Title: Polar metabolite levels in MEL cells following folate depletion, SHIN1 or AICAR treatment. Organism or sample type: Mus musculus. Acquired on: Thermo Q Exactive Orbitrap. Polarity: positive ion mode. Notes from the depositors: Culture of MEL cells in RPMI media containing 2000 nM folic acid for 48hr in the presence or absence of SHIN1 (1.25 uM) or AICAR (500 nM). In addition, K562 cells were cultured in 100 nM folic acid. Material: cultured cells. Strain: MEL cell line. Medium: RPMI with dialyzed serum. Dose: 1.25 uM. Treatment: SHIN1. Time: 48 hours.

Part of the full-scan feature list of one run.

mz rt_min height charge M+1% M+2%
244.045 10.75 3.0e5 - - -
307.077 10.75 2.8e5 - - -
243.027 10.75 2.7e5 - - -
131.045 10.75 2.5e5 - - -
201.040 10.75 2.5e5 - - -
231.061 10.75 2.5e5 - - -
232.082 10.75 2.4e5 - - -
263.088 10.75 2.2e5 - - -
616.166 10.75 2.2e5 - - -
472.167 10.77 3.3e5 1 21 -
294.082 10.79 9.1e5 1 12 -
357.056 10.79 5.7e5 1 11 -
309.095 10.79 5.1e5 - - -
245.077 10.79 4.5e5 - - -
292.103 10.79 3.6e5 - - -
266.087 10.79 3.3e5 - - -
173.056 10.79 3.1e5 - - -
186.040 10.79 3.1e5 - - -
292.067 10.79 2.9e5 1 5 -
176.962 10.79 2.7e5 - - -
348.056 10.79 2.4e5 - - -
413.104 10.82 1.5e6 1 17 5
418.060 10.82 7.5e5 1 14 2
254.087 10.82 3.4e5 - - -
378.067 10.82 2.3e5 - - -
203.053 10.86 1.6e6 - - -
339.097 10.86 1.4e6 1 10 -
201.001 10.86 1.1e6 - - -
102.055 10.86 9.5e5 - - -
285.072 10.86 6.5e5 1 12 -
198.098 10.86 4.7e5 - - -
244.079 10.86 3.1e5 - - -
210.076 10.86 2.5e5 - - -
310.113 10.86 2.3e5 - - -
265.103 10.90 4.8e5 - - -
172.024 10.90 2.3e5 - - -
252.993 10.94 6.0e5 - - -
333.086 10.94 5.7e5 - - -
274.056 10.94 5.1e5 1 10 -
345.043 10.94 4.6e5 1 14 -
617.949 10.94 2.9e5 - - -
489.086 10.94 2.8e5 1 21 -
259.045 10.94 2.4e5 - - -
196.046 10.98 9.5e5 - - -
230.043 10.98 7.0e5 - - -
228.051 10.98 5.7e5 - - -
380.112 10.98 4.3e5 1 16 3
273.037 10.98 3.4e5 - - -
282.082 10.98 2.5e5 - - -
330.093 10.98 2.2e5 - - -
257.112 10.98 2.2e5 - - -
320.098 11.00 5.4e5 - - -
205.082 11.01 1.2e6 - - -
324.093 11.01 8.4e5 1 15 -
309.046 11.01 6.4e5 - - -
337.088 11.01 4.7e5 1 12 -
276.071 11.01 4.4e5 1 5 -
346.125 11.01 4.3e5 1 18 -
319.077 11.01 4.0e5 1 5 -
342.103 11.01 2.9e5 - - -
746.099 11.01 2.7e5 - - -
120.029 11.01 2.5e5 - - -
706.083 11.01 2.3e5 - - -
200.056 11.05 7.0e5 - - -
207.998 11.05 6.8e5 - - -
182.045 11.05 4.6e5 - - -
226.068 11.05 3.3e5 - - -
248.077 11.05 2.3e5 - - -
454.999 11.07 4.0e5 1 10 -
88.039 11.09 7.3e5 - - -
439.021 11.09 4.9e5 1 37 15
693.013 11.09 4.9e5 - - -
714.981 11.09 4.5e5 - - -
371.025 11.09 3.7e5 - - -
287.087 11.09 3.3e5 - - -
759.976 11.09 3.0e5 - - -
367.036 11.09 2.8e5 1 26 -
165.051 11.09 2.4e5 - - -
176.056 11.09 2.2e5 - - -
295.051 11.11 2.7e5 1 28 22
191.019 11.13 8.2e5 - - -
210.061 11.13 6.1e5 - - -
200.041 11.13 5.0e5 - - -
278.087 11.13 5.0e5 1 15 -
627.950 11.13 4.4e5 - - -
226.044 11.13 3.8e5 - - -
359.085 11.13 2.9e5 1 6 -
216.018 11.13 2.4e5 - - -
567.970 11.13 2.3e5 - - -
618.075 11.13 2.2e5 - - -
171.040 11.13 2.2e5 - - -
288.072 11.15 8.6e5 1 14 -
351.067 11.17 1.0e6 - - -
228.060 11.17 1.0e6 - - -
428.037 11.17 7.1e5 1 11 -
547.000 11.17 5.6e5 1 28 13
348.070 11.17 5.3e5 1 10 -
707.000 11.17 5.3e5 - - -
322.077 11.17 4.8e5 1 18 -
358.041 11.17 4.0e5 1 19 -
482.108 11.17 3.6e5 - - -
376.051 11.17 3.5e5 1 8 -
589.045 11.17 3.2e5 - - -
358.098 11.17 2.9e5 - - -
567.063 11.17 2.2e5 - - -
227.053 11.17 2.1e5 - - -
363.054 11.18 2.2e5 - - -
195.977 11.20 9.3e5 - - -
178.951 11.20 4.9e5 - - -
319.114 11.22 5.0e5 - - -
247.094 11.24 1.4e6 1 13 -
291.130 11.24 1.4e6 1 12 -
191.066 11.24 1.2e6 - - -
333.094 11.24 7.6e5 1 13 -
481.124 11.24 6.1e5 1 21 -
620.073 11.24 4.8e5 - - -
257.077 11.24 4.0e5 - - -
619.823 11.24 3.5e5 2 60 -
116.034 11.24 3.3e5 - - -
160.024 11.24 3.1e5 - - -
114.055 11.24 2.5e5 - - -
369.101 11.24 2.4e5 - - -
208.045 11.24 2.4e5 - - -
442.064 11.28 2.0e6 1 13 -
203.151 11.28 1.9e6 1 13 -
207.061 11.28 6.3e5 - - -
428.107 11.28 3.8e5 - - -
305.062 11.28 3.6e5 1 6 -
708.369 11.28 3.1e5 - - -
509.119 11.30 1.3e6 1 19 -
527.130 11.30 1.2e6 1 20 6
620.199 11.32 3.8e5 - - -
372.545 11.34 1.1e6 2 26 -
123.055 11.36 1.8e6 1 6 -
744.084 11.36 1.4e6 1 29 -
261.037 11.36 7.4e5 - - -
305.098 11.36 5.8e5 1 14 -
203.067 11.36 5.8e5 - - -
185.092 11.36 5.6e5 - - -
441.067 11.36 4.7e5 - - -
619.948 11.36 4.7e5 - - -
172.061 11.36 3.8e5 - - -
86.060 11.36 3.2e5 - - -
310.113 11.36 2.7e5 - - -
289.114 11.36 2.6e5 - - -
283.019 11.38 4.0e5 - - -
278.064 11.38 2.6e5 - - -
177.087 11.39 1.3e6 - - -
243.072 11.39 7.8e5 - - -
362.120 11.39 5.0e5 1 14 -
330.093 11.39 4.4e5 1 17 -
225.016 11.39 3.8e5 - - -
127.039 11.39 3.8e5 - - -
396.107 11.39 2.8e5 - - -
243.027 11.39 2.8e5 - - -
431.103 11.41 7.1e5 1 15 8
449.077 11.41 3.5e5 1 19 6
208.982 11.43 6.8e5 - - -
199.108 11.43 4.9e5 - - -
144.066 11.43 4.5e5 - - -
462.993 11.43 3.9e5 1 19 -
591.123 11.43 3.0e5 - - -
110.035 11.43 2.9e5 - - -
446.023 11.43 2.6e5 - - -
434.106 11.43 2.5e5 - - -
204.027 11.43 2.4e5 - - -
310.201 11.43 2.3e5 - - -
410.086 11.45 6.6e5 1 21 -
409.102 11.45 2.7e5 1 6 -
447.019 11.47 9.1e5 1 15 -
140.995 11.47 8.4e5 - - -
205.082 11.47 2.9e5 - - -
277.103 11.51 8.6e5 1 11 -
484.277 11.51 5.9e5 1 25 -
191.103 11.51 5.3e5 - - -
468.092 11.51 4.5e5 1 18 -
157.025 11.51 3.7e5 - - -
271.056 11.51 2.9e5 - - -
245.077 11.51 2.3e5 - - -
354.602 11.53 7.5e5 2 34 -
301.067 11.53 3.3e5 1 15 -
552.114 11.55 9.7e5 1 22 -
252.993 11.55 6.7e5 1 9 -
317.098 11.55 4.6e5 1 16 -
330.030 11.55 4.6e5 - - -
172.116 11.55 2.7e5 - - -
404.026 11.55 2.5e5 1 6 -
291.082 11.57 5.9e5 1 11 -
263.088 11.59 1.0e6 1 9 -
180.087 11.59 9.4e5 - - -
162.076 11.59 6.1e5 - - -
290.146 11.59 5.0e5 1 12 -
226.180 11.59 4.5e5 1 18 -
313.064 11.59 4.3e5 - - -
194.118 11.59 3.2e5 - - -
119.090 11.59 2.3e5 - - -
437.098 11.60 8.9e5 1 16 -
537.100 11.60 8.5e5 2 42 -
394.092 11.60 7.0e5 1 18 -
104.071 11.62 1.8e6 - - -
181.009 11.62 6.1e5 - - -
361.088 11.62 4.3e5 1 14 -
482.998 11.62 2.3e5 1 10 -
279.082 11.64 2.2e5 - - -
323.069 11.70 1.6e6 2 21 -
351.067 11.70 7.7e5 1 13 -
645.132 11.70 7.6e5 1 27 15
322.070 11.70 2.3e5 - - -
362.063 11.72 1.1e6 1 13 4
156.077 11.78 5.2e5 - - -
308.109 11.78 4.2e5 - - -
344.109 11.78 3.9e5 1 14 -
267.119 11.78 2.1e5 - - -
262.051 11.80 8.6e5 - - -
472.124 11.80 4.3e5 1 19 -
467.997 11.82 4.0e5 - - -
172.024 11.82 2.6e5 - - -
238.038 11.82 2.5e5 - - -
489.966 11.82 2.3e5 1 28 20
285.072 11.83 2.8e5 - - -
745.202 11.85 1.5e6 1 31 11
168.990 11.85 6.4e5 - - -
364.099 11.85 4.7e5 2 46 -
358.099 11.85 4.0e5 2 24 -
150.979 11.85 3.5e5 - - -
657.125 11.85 2.6e5 - - -
746.099 11.85 2.6e5 - - -
355.610 11.85 2.6e5 2 34 -
298.570 11.89 2.3e5 2 28 -
259.092 11.91 3.1e5 1 7 -
277.103 11.93 1.3e6 1 12 -
146.165 11.93 1.3e6 1 9 -
195.025 11.93 7.1e5 - - -
311.085 11.93 5.0e5 2 29 -
82.014 11.93 2.5e5 - - -
231.044 11.93 2.2e5 - - -
310.588 11.95 1.4e6 - - -
484.117 11.97 1.3e6 1 18 -
123.040 11.97 1.2e6 - - -
613.211 11.97 5.8e5 - - -
613.200 11.97 5.2e5 - - -
84.044 11.97 4.2e5 - - -
590.090 11.97 4.1e5 - - -
309.585 11.97 4.1e5 - - -
618.165 11.97 3.5e5 - - -
275.567 11.97 3.5e5 - - -
641.151 11.97 3.0e5 - - -
651.114 11.97 3.0e5 - - -
346.071 11.97 2.6e5 2 35 -
89.107 11.97 2.3e5 - - -
613.226 11.97 2.2e5 - - -
72.081 11.97 2.2e5 - - -
258.110 12.01 8.2e5 1 8 -
113.071 12.01 5.9e5 - - -
465.101 12.01 5.3e5 - - -
375.115 12.01 4.2e5 - - -
568.138 12.01 2.3e5 - - -
263.087 12.04 1.4e6 1 11 -
375.224 12.04 1.1e6 1 17 -
245.077 12.04 5.3e5 - - -
556.138 12.04 4.4e5 - - -
321.093 12.06 2.8e5 - - -
188.116 12.08 1.6e6 2 19 -
249.072 12.08 1.0e6 1 8 -
388.110 12.08 6.7e5 2 28 -
278.573 12.08 5.6e5 - - -
380.076 12.08 5.4e5 1 18 -
244.191 12.08 2.4e5 - - -
520.972 12.10 4.3e5 1 27 15
331.077 12.10 4.0e5 1 13 -
499.003 12.12 7.5e5 1 10 3
201.040 12.12 4.9e5 - - -
212.085 12.12 2.2e5 - - -
276.196 12.14 9.9e5 - - -
338.065 12.16 1.9e6 1 13 6
320.054 12.16 7.1e5 1 10 -
243.026 12.16 5.2e5 - - -
225.016 12.16 2.8e5 - - -
190.035 12.16 2.8e5 - - -
97.991 12.16 2.3e5 - - -
208.045 12.16 2.3e5 - - -
225.072 12.16 2.3e5 - - -
523.972 12.18 1.8e6 1 21 10
524.956 12.18 1.1e6 1 17 17
436.102 12.18 6.3e5 1 17 -
444.032 12.18 5.0e5 1 13 -
528.926 12.18 2.9e5 1 24 -
213.099 12.20 2.0e6 - - -
338.342 12.20 1.5e6 1 24 -
310.009 12.20 1.3e6 1 6 -
193.035 12.20 6.3e5 - - -
147.029 12.20 4.7e5 - - -
139.003 12.20 4.3e5 - - -
320.098 12.20 4.2e5 1 9 -
175.024 12.20 4.0e5 - - -
362.072 12.20 3.7e5 - - -
698.972 12.20 3.2e5 1 25 -
129.018 12.20 2.8e5 - - -
441.099 12.20 2.5e5 1 9 -
366.067 12.20 2.2e5 1 7 -
292.982 12.22 6.1e5 1 8 -
256.030 12.24 8.3e5 1 13 14
176.995 12.24 2.4e5 - - -
341.003 12.26 1.8e6 1 7 3
297.057 12.26 8.0e5 1 22 17
274.041 12.26 3.3e5 1 15 15
362.985 12.26 2.9e5 1 4 -
230.990 12.28 4.3e5 - - -
279.159 12.28 4.0e5 1 21 -
104.071 12.31 1.5e6 1 6 -
261.121 12.33 2.1e5 - - -
234.077 12.35 1.1e6 - - -
112.051 12.35 2.9e5 - - -
233.150 12.35 2.5e5 - - -
185.129 12.35 2.4e5 2 22 -
116.071 12.39 2.0e6 1 5 6
133.097 12.39 1.2e6 1 7 -
369.250 12.39 6.4e5 - - -
115.087 12.39 5.0e5 - - -
606.085 12.43 3.2e5 - - -
378.058 12.45 4.9e5 1 10 2
546.989 12.47 3.4e5 1 21 -
522.989 12.47 3.1e5 1 14 -
358.253 12.47 2.8e5 1 11 -
527.942 12.49 2.8e5 1 27 18
301.067 12.49 2.8e5 - - -
202.647 12.51 8.2e5 2 19 -
229.119 12.55 2.5e5 - - -
357.250 12.59 1.4e6 - - -
112.051 12.59 8.4e5 - - -
414.065 12.59 3.8e5 - - -
392.083 12.60 1.5e6 1 15 -
144.102 12.62 1.7e6 1 7 -
179.129 12.62 6.4e5 2 19 -
165.088 12.74 2.3e5 - - -
156.077 12.82 6.3e5 - - -
243.158 12.82 4.4e5 2 30 -
412.941 12.82 2.5e5 1 11 -
354.060 12.82 2.2e5 1 5 -
390.959 12.86 9.0e5 1 9 -
154.045 12.86 3.2e5 - - -
255.098 12.86 3.1e5 1 13 -
453.956 12.86 2.7e5 1 16 11
744.682 12.86 2.2e5 - - -
328.057 12.90 1.7e6 1 12 5
177.033 12.90 7.9e5 - - -
231.044 12.90 3.9e5 - - -
288.065 12.90 3.8e5 1 13 2
744.772 12.90 2.7e5 - - -
177.087 13.01 7.2e5 1 7 -
250.038 13.09 3.0e5 1 11 -
289.140 13.11 4.3e5 - - -
438.118 13.16 4.9e5 1 16 -
586.995 13.16 2.8e5 1 23 13
563.978 13.19 9.8e5 1 22 18
545.966 13.19 6.0e5 - - -
152.057 13.19 2.9e5 - - -
334.077 13.22 2.7e5 1 14 -
455.081 13.29 1.4e6 1 14 3
477.064 13.29 2.2e5 1 13 -
366.215 13.41 2.5e5 1 5 -
90.095 13.44 6.5e5 - - -
154.124 13.44 5.3e5 - - -
216.632 13.44 5.2e5 - - -
135.088 13.44 4.9e5 - - -
218.186 13.44 4.0e5 - - -
128.071 13.44 4.0e5 - - -
612.695 13.44 3.2e5 - - -
84.081 13.44 3.1e5 - - -
779.337 13.44 3.0e5 - - -
779.883 13.44 2.3e5 - - -
136.100 13.46 2.4e5 - - -
659.826 13.48 6.0e5 - - -
612.624 13.48 2.8e5 - - -
659.748 13.53 5.2e5 - - -
779.428 13.53 3.9e5 - - -
714.643 13.56 1.0e6 - - -
714.560 13.56 8.8e5 3 78 -
714.394 13.56 3.5e5 - - -
715.061 13.56 3.5e5 - - -
660.134 13.56 2.4e5 - - -
714.727 13.58 1.2e6 - - -
714.810 13.58 1.0e6 - - -
779.702 13.58 3.8e5 - - -
659.595 13.58 3.6e5 - - -
715.144 13.58 2.4e5 - - -
714.977 13.61 5.3e5 - - -
659.672 13.61 5.2e5 - - -
857.370 13.61 2.6e5 - - -
779.611 13.63 4.8e5 - - -
659.980 13.63 4.1e5 - - -
714.477 13.66 6.1e5 - - -
779.519 13.66 5.8e5 - - -
660.057 13.66 3.4e5 - - -
779.792 13.66 3.2e5 - - -
659.903 13.68 5.0e5 - - -
612.767 13.68 4.4e5 - - -
130.098 13.71 1.2e6 - - -
70.065 13.71 2.5e5 - - -
612.838 13.73 3.6e5 - - -
